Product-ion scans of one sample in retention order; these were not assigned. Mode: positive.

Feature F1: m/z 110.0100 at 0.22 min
68.9824:3242;
82.0138:1655;
86.9927:5410;
87.9933:269;
100.0242:5849;
101.0249:276;
105.0032:9999;
106.0038:492

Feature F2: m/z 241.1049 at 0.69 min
84.0808:2075;
87.0441:737;
140.0702:687;
164.0704:758;
181.0471:1022;
205.0613:961;
241.1030:9999

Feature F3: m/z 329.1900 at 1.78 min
110.0711:929;
142.8855:649;
172.1334:1409;
191.8160:687;
329.1934:9999

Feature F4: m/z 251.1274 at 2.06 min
55.0549:2729;
84.0809:4930;
151.1234:9999;
232.9281:3734

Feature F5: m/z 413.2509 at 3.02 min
70.0654:427;
72.0810:220;
84.0810:455;
86.0967:470;
98.8794:223;
116.0708:226;
123.0800:255;
390.9084:236;
395.2428:371;
413.2524:9999

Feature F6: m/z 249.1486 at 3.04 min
81.0701:1680;
105.0699:1680;
107.0493:1998;
107.0855:2068;
119.0855:1620;
121.0648:3175;
123.0806:1742;
133.1009:2134;
203.1435:2125;
249.1461:9999

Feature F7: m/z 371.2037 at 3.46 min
81.0703:227;
84.0808:468;
85.0648:251;
105.0694:252;
107.0494:253;
107.0857:347;
131.0865:208;
289.1796:261;
353.1947:335;
371.2023:9999

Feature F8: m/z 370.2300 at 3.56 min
70.0653:116;
81.0700:115;
84.0807:131;
95.0853:102;
351.2123:129;
370.2276:9999

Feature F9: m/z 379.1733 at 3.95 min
70.0654:505;
81.0695:472;
84.0809:570;
119.0854:456;
133.0896:335;
169.1013:335;
200.8749:410;
243.0857:434;
301.9751:365;
379.1709:9999

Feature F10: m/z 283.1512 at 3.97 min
71.0491:571;
81.0700:940;
84.0810:1001;
93.0698:746;
95.0853:773;
113.0598:1063;
149.1325:696;
220.1312:791;
251.0002:631;
283.1502:9999

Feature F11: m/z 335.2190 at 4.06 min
93.0698:850;
95.0850:1041;
107.0853:1028;
133.1004:1022;
183.1162:886;
209.1327:1029;
253.1568:942;
272.1994:1152;
317.2128:926;
335.2197:9999

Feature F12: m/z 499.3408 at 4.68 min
81.0702:1226;
95.0852:1327;
121.1013:770;
135.1168:854;
188.0688:1067;
277.2129:780;
313.1504:1103;
437.3013:1237;
482.2881:933;
499.3407:9999

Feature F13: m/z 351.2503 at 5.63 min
69.0701:279;
90.0495:217;
95.0854:501;
105.0699:265;
121.1012:241;
126.0665:242;
351.2503:9999

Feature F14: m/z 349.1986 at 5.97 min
71.0856:529;
79.0546:538;
105.0702:550;
164.0562:543;
331.2641:756;
349.1988:9999

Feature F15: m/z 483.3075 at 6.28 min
71.0133:307;
84.0804:431;
107.0032:326;
196.0370:387;
419.3231:453;
483.3013:9999

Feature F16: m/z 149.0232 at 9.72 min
121.0281:1911;
149.0232:9999

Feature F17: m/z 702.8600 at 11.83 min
59.9811:411;
90.9765:5112;
91.9118:579;
158.9642:4636;
176.2085:494;
197.2490:569;
223.1816:553;
226.9512:9999;
362.9271:1897;
679.3555:532

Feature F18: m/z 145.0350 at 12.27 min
62.9294:528;
78.9971:272;
84.9597:2390;
97.0076:721;
102.9701:359;
103.9552:260;
104.0084:334;
121.9660:3134;
122.0191:9999

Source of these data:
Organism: Mus musculus
MS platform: Q Exactive
This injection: extract: methanol-water (1:1); material: stool; latitude and longitude as deposited: 42.06 N, 87.67 W; time: pre sleep deprivation; treatment: MV; strain: C57BL/6N; sleep: sleep deprivation; method: C18 reverse phase, positive mode, Q Exactive
Project: ONR Primary - Stool
MassIVE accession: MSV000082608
